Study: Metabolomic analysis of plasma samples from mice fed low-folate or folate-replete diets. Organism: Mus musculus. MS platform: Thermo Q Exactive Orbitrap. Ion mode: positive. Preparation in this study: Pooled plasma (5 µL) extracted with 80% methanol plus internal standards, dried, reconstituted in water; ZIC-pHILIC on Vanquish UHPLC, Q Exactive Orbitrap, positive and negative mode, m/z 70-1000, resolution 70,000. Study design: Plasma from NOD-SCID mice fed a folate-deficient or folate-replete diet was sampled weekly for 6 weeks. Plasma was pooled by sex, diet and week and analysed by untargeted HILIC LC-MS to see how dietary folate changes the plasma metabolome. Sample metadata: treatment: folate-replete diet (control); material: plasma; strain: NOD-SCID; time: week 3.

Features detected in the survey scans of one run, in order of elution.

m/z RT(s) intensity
511.049 547 1.3e5
406.079 548 6.9e5
219.026 548 6.4e5
759.212 548 5.6e5
408.078 548 3.9e5
875.330 548 3.2e5
172.116 548 2.6e5
518.114 548 2.4e5
657.128 548 2.1e5
322.004 548 2.0e5
228.098 548 2.0e5
439.210 548 1.6e5
495.075 549 9.7e5
383.115 549 9.1e5
323.000 549 8.3e5
212.106 549 6.4e5
186.106 549 4.9e5
221.063 549 4.3e5
290.075 549 3.3e5
297.004 549 3.2e5
782.567 549 2.8e5
571.165 549 2.4e5
601.193 549 2.4e5
333.098 549 2.4e5
482.134 549 2.3e5
303.073 549 2.2e5
182.081 549 1.8e5
284.171 549 1.7e5
435.057 550 5.8e5
487.089 550 4.9e5
247.129 550 4.7e5
145.050 550 3.9e5
85.028 550 3.7e5
579.150 550 3.7e5
468.082 550 3.4e5
403.014 550 3.0e5
789.616 550 2.8e5
302.134 550 2.5e5
449.060 550 2.1e5
617.178 550 1.8e5
